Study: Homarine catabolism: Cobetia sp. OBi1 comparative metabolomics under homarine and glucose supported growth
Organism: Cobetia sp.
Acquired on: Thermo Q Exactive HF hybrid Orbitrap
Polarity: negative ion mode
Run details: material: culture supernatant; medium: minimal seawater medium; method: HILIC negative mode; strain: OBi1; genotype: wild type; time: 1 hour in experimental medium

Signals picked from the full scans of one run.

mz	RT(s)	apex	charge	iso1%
129.091	105	1.2e7	1	8
181.991	105	8.4e6	1	8
107.035	105	5.9e6	-	-
83.024	105	5.0e6	-	-
109.040	105	5.0e6	-	-
82.040	105	4.8e6	-	-
228.070	105	2.9e6	-	-
255.233	106	2.8e6	-	-
145.086	106	5.4e5	-	-
232.968	107	1.0e6	-	-
205.025	108	7.8e5	-	-
227.002	108	6.4e5	-	-
207.012	108	6.0e5	-	-
61.987	109	4.5e6	-	-
188.035	110	8.3e5	-	-
109.040	110	7.2e5	-	-
82.040	110	6.8e5	-	-
106.040	110	3.6e6	-	-
171.102	110	2.2e6	1	9
243.034	110	8.5e5	-	-
149.060	110	5.8e5	-	-
170.027	111	5.4e5	-	-
182.155	112	9.0e6	1	11
134.060	113	5.3e5	-	-
199.007	114	1.8e8	1	8
62.996	114	7.8e6	1	3
165.055	114	7.6e6	1	11
215.002	114	2.6e6	1	9
399.022	114	1.3e6	1	18
220.976	114	7.8e5	-	-
93.033	114	7.2e5	-	-
193.050	115	9.8e5	-	-
115.075	116	9.6e7	1	7
61.987	116	3.5e6	-	-
183.102	116	2.7e6	1	12
137.024	116	7.0e5	-	-
117.091	118	9.4e5	-	-
159.102	118	5.4e5	-	-
106.040	119	5.1e6	1	5
83.024	119	1.0e6	-	-
107.035	119	7.8e5	-	-
109.040	119	7.1e5	-	-
91.029	119	6.3e5	-	-
82.040	119	5.8e5	-	-
131.070	119	9.5e6	1	7
61.987	119	4.0e6	-	-
138.019	119	2.8e6	-	-
171.012	119	7.7e5	-	-
184.991	121	4.0e7	1	7
149.076	121	9.6e5	-	-
148.070	121	6.2e5	-	-
157.086	123	1.5e6	1	8
135.044	124	1.1e6	-	-
213.023	124	8.2e5	-	-
188.035	126	6.4e5	-	-
212.035	127	6.5e5	1	19
169.086	128	1.3e6	1	9
185.081	129	5.5e5	-	-
106.040	130	9.8e6	1	5
107.035	130	1.8e6	-	-
132.056	130	1.3e6	-	-
109.040	130	1.0e6	-	-
91.029	130	9.2e5	-	-
120.056	130	8.5e5	-	-
130.040	130	7.1e5	-	-
145.051	130	6.1e5	-	-
131.035	130	6.1e5	-	-
105.045	130	5.6e5	-	-
121.051	130	5.4e5	-	-
83.024	131	1.5e6	-	-
171.066	131	1.2e6	1	13
82.040	131	8.3e5	-	-
65.013	131	5.8e5	-	-
101.060	132	1.3e7	1	6
138.019	132	1.2e7	1	7
94.029	132	4.3e6	1	6
127.039	132	8.4e5	-	-
91.021	133	5.0e6	-	-
157.050	133	6.4e5	-	-
151.006	133	6.3e5	-	-
121.029	134	1.0e7	1	7
172.040	134	3.5e6	-	-
137.076	134	3.4e6	1	7
159.102	134	2.1e6	-	-
143.071	134	1.8e6	1	10
156.996	134	1.4e6	-	-
119.024	134	1.4e6	-	-
167.087	134	8.9e5	-	-
136.070	134	7.8e5	-	-
187.097	134	6.9e5	-	-
144.045	134	6.8e5	-	-
136.040	134	6.4e5	-	-
189.019	134	6.2e5	-	-
211.097	134	5.8e5	-	-
312.171	134	5.3e5	-	-
145.086	134	5.2e5	-	-
188.035	135	2.9e6	-	-
129.055	135	2.4e6	-	-
186.113	135	1.5e6	-	-
228.034	135	1.2e6	-	-
117.055	135	9.6e5	-	-
61.987	136	4.0e6	-	-
87.044	138	5.3e5	-	-
411.057	140	5.3e5	1	23
166.054	142	1.6e6	-	-
172.957	143	1.3e6	-	-
61.987	148	4.3e6	-	-
106.040	150	3.4e6	-	-
139.965	152	3.0e6	-	-
122.024	153	1.2e6	-	-
106.040	155	6.6e6	1	6
83.024	155	1.3e6	-	-
107.035	155	1.3e6	-	-
109.040	155	1.2e6	-	-
91.029	155	7.5e5	-	-
92.024	155	6.9e5	-	-
65.013	155	6.9e5	-	-
132.056	155	6.5e5	-	-
82.040	156	9.1e5	-	-
96.976	156	7.0e5	-	-
122.024	158	1.4e6	-	-
61.987	159	4.0e6	-	-
144.045	160	7.8e5	-	-
61.987	165	4.0e6	-	-
61.987	170	4.1e6	-	-
200.002	175	1.1e6	-	-
136.990	176	1.0e6	-	-
129.060	178	6.3e6	-	-
94.029	180	1.3e6	-	-
136.990	180	1.1e6	-	-
127.039	187	1.2e6	-	-
106.040	188	7.5e6	1	6
107.035	188	1.3e6	-	-
132.056	188	8.9e5	-	-
130.040	188	5.2e5	-	-
83.024	189	1.7e6	-	-
65.013	189	1.4e6	-	-
82.040	189	1.1e6	-	-
109.040	189	1.0e6	-	-
91.029	189	9.7e5	-	-
92.024	189	8.4e5	-	-
227.997	191	7.4e6	1	8
215.002	193	1.4e6	-	-
61.987	195	4.0e6	-	-
122.024	196	1.8e6	-	-
106.040	201	5.7e6	-	-
107.035	201	1.4e6	-	-
132.056	201	7.5e5	-	-
120.056	201	5.3e5	-	-
80.964	202	1.3e6	-	-
210.059	202	6.6e5	-	-
122.024	202	1.8e6	-	-
61.987	204	4.2e6	-	-
109.040	206	8.4e5	-	-
82.040	206	6.9e5	-	-
61.987	209	4.1e6	-	-
115.039	209	6.5e5	-	-
94.029	213	1.1e6	1	8
135.944	215	8.1e5	-	-
61.987	218	4.5e6	-	-
83.024	218	1.4e6	-	-
122.024	219	1.6e6	-	-
94.029	220	8.9e5	-	-
65.013	223	5.8e5	-	-
115.026	225	3.6e6	-	-
106.040	228	6.4e6	1	6
107.035	228	1.2e6	-	-
95.979	228	1.0e6	-	-
132.056	228	7.4e5	-	-
91.029	228	6.7e5	-	-
120.056	228	5.2e5	-	-
61.987	229	4.9e6	-	-
114.019	229	2.4e6	-	-
227.997	229	1.4e6	1	11
115.026	230	4.5e6	1	3
96.976	230	7.4e5	-	-
65.013	234	9.2e5	-	-
106.040	242	6.3e6	1	4
107.035	242	9.6e5	-	-
82.040	242	9.2e5	-	-
65.013	242	8.8e5	-	-
91.029	242	7.8e5	-	-
92.024	242	5.2e5	-	-
63.991	245	1.8e6	-	-
248.973	246	1.3e7	-	-
106.040	249	3.7e6	-	-
83.024	249	1.3e6	-	-
61.978	254	5.6e5	-	-
214.080	257	5.2e5	-	-
124.983	260	6.4e5	-	-
62.114	266	8.0e5	-	-
61.861	266	7.6e5	-	-
61.978	267	1.2e6	-	-
146.965	269	1.6e6	-	-
61.987	270	7.0e8	1	0
161.913	270	6.4e5	-	-
62.984	271	3.0e6	-	-
62.996	272	4.5e6	-	-
61.996	272	1.4e6	-	-
61.861	273	7.0e5	-	-
122.024	273	9.0e6	1	6
322.070	273	5.7e5	-	-
209.949	274	1.4e6	1	12
180.094	275	5.4e5	-	-
179.087	277	3.0e6	-	-
106.040	278	8.4e6	-	-
107.035	278	1.6e6	-	-
132.056	278	7.4e5	-	-
121.051	278	5.5e5	-	-
83.024	280	1.9e6	-	-
91.029	280	7.0e5	-	-
145.051	280	5.9e5	-	-
106.040	284	1.0e7	-	-
107.035	284	1.5e6	-	-
65.013	284	1.5e6	-	-
109.040	284	1.3e6	-	-
91.029	284	1.3e6	-	-
82.040	284	1.2e6	-	-
92.024	284	8.6e5	-	-
132.056	284	7.5e5	-	-
235.954	284	5.6e5	-	-
106.040	288	7.5e6	-	-
107.035	288	1.5e6	-	-
132.056	288	1.0e6	-	-
91.029	288	7.6e5	-	-
120.056	288	6.6e5	-	-
130.040	288	5.8e5	-	-
94.029	291	8.5e6	1	6
161.035	291	5.7e5	-	-
135.944	294	8.5e5	-	-
96.976	295	6.2e5	-	-
89.023	304	1.4e6	-	-
145.051	317	5.4e5	-	-
106.040	318	7.1e6	1	6
109.040	318	1.1e6	-	-
91.029	318	9.2e5	-	-
82.040	318	7.0e5	-	-
65.013	318	5.3e5	-	-
92.024	318	5.3e5	-	-
80.964	319	1.0e6	-	-
107.035	321	1.2e6	-	-
132.056	321	7.8e5	-	-
214.080	321	5.9e5	-	-
83.024	325	1.6e6	-	-
237.092	328	1.1e7	1	8
96.976	330	6.7e5	-	-
136.040	335	7.9e6	1	8
139.058	335	5.4e5	-	-
132.056	336	5.4e5	-	-
95.979	338	9.5e5	-	-
92.050	339	1.3e6	-	-
135.944	340	9.4e5	-	-
80.964	341	1.1e6	-	-
106.040	342	7.9e6	1	5
83.024	342	1.4e6	-	-
65.013	342	1.2e6	-	-
82.040	342	1.1e6	-	-
109.040	342	1.1e6	-	-
107.035	342	1.0e6	-	-
91.029	342	9.4e5	-	-
92.024	342	6.8e5	-	-
132.056	342	6.1e5	-	-
96.976	343	6.4e5	-	-
95.979	346	8.9e5	-	-
107.035	349	7.9e5	-	-
214.080	359	6.0e5	1	19
210.059	359	5.4e5	-	-
106.040	359	6.7e6	1	5
80.964	359	1.2e6	-	-
201.998	359	5.5e5	-	-
96.976	360	6.2e5	-	-
132.056	363	6.1e5	-	-
83.024	364	1.2e6	-	-
65.013	364	6.2e5	-	-
200.002	365	1.2e7	1	8
95.979	366	9.1e5	-	-
130.040	373	5.2e5	-	-
109.040	379	1.1e6	1	8
106.040	380	8.2e6	1	5
83.024	380	1.9e6	-	-
107.035	380	1.5e6	1	7
82.040	380	1.0e6	-	-
91.029	380	9.8e5	-	-
132.056	380	8.9e5	-	-
92.024	380	8.4e5	-	-
65.013	380	7.7e5	-	-
145.051	380	6.9e5	-	-
110.035	380	5.8e5	-	-
68.013	380	5.5e5	-	-
106.040	385	6.1e6	-	-
109.040	385	1.0e6	-	-
82.040	385	6.8e5	-	-
65.013	385	6.4e5	-	-
106.040	395	6.7e6	1	6
107.035	395	1.6e6	-	-
132.056	395	8.6e5	-	-
145.051	395	6.8e5	-	-
91.029	395	6.8e5	-	-
96.976	396	5.5e5	-	-
172.957	406	2.1e6	-	-
411.057	421	1.4e6	1	20
237.092	422	2.5e7	1	8
475.191	422	7.1e5	1	20
128.034	424	6.1e5	-	-
106.040	425	5.5e6	1	4
107.035	425	1.3e6	-	-
132.056	425	8.1e5	-	-
91.029	425	5.7e5	-	-
94.029	427	6.8e5	1	10
172.991	428	1.7e7	1	6
138.019	428	6.7e5	-	-
61.987	431	5.7e6	-	-
75.008	435	1.1e6	-	-
109.040	440	7.5e5	-	-
83.024	440	1.5e6	-	-
61.987	442	4.7e6	-	-
80.916	442	3.9e6	-	-
78.918	442	3.0e6	-	-
254.882	442	8.2e5	-	-
252.884	443	7.8e5	-	-
96.976	447	7.0e5	-	-
228.034	450	1.4e6	1	14
137.940	451	5.8e5	-	-
95.979	455	1.1e6	-	-
61.987	457	5.0e6	-	-
94.029	459	1.0e6	-	-
138.019	463	2.8e6	-	-
94.029	463	1.4e6	-	-
109.040	463	6.2e5	-	-
96.976	464	7.4e5	-	-
165.981	464	7.4e5	-	-
167.997	469	1.4e6	-	-
76.969	472	2.4e6	-	-
107.035	474	1.1e6	-	-
137.986	476	8.3e6	1	3
61.987	476	4.5e6	-	-
106.040	478	4.3e6	1	5
109.040	478	1.0e6	-	-
91.029	478	6.6e5	-	-
82.040	479	6.4e5	-	-
81.045	479	5.3e5	-	-
61.987	480	4.5e6	-	-
286.912	490	8.7e5	-	-
208.934	492	2.6e6	-	-
210.932	492	1.1e6	-	-
132.056	492	5.8e5	-	-
83.024	494	1.3e6	-	-
109.040	494	9.2e5	-	-
149.045	499	6.0e5	-	-
95.979	500	1.1e6	-	-
153.039	501	8.6e5	-	-
187.097	505	7.4e5	-	-
61.987	508	4.6e6	-	-
80.964	508	1.1e6	-	-
110.024	508	8.1e5	-	-
96.976	508	7.4e5	-	-
88.003	508	6.3e5	-	-
107.035	509	1.2e6	-	-
61.987	511	4.5e6	-	-
96.976	514	7.7e5	-	-
137.940	516	1.6e6	-	-
65.013	516	5.4e5	-	-
80.964	518	9.2e5	-	-
176.993	519	5.4e6	-	-
145.051	520	6.8e5	-	-
96.976	521	8.1e5	-	-
177.991	521	5.9e5	-	-
177.495	522	9.6e5	2	12
177.981	533	7.0e5	-	-
167.057	535	7.9e5	-	-
116.928	539	6.8e5	-	-
85.028	539	6.3e5	-	-
135.944	540	3.9e6	-	-
129.018	540	2.5e6	1	6
190.991	542	5.4e5	-	-
107.035	546	1.7e6	1	5
132.056	546	1.1e6	1	7
145.051	546	6.7e5	-	-
106.040	547	5.8e6	1	5
61.987	547	4.5e6	-	-
91.029	547	8.3e5	-	-
131.035	547	5.3e5	-	-
231.016	548	6.3e5	-	-
71.013	549	9.2e5	-	-
96.976	549	7.2e5	-	-
230.013	551	7.3e6	-	-
403.979	551	6.5e5	1	17
115.003	552	4.0e6	-	-
194.906	554	5.7e5	-	-
61.987	556	4.0e6	-	-
95.975	556	8.4e5	-	-
137.940	558	1.6e6	-	-
96.976	559	6.9e5	-	-
95.975	561	1.5e6	-	-
61.987	563	4.3e6	-	-
106.040	566	6.3e6	1	5
107.035	566	1.8e6	-	-
109.040	566	1.3e6	-	-
132.056	566	1.0e6	-	-
91.029	566	9.5e5	-	-
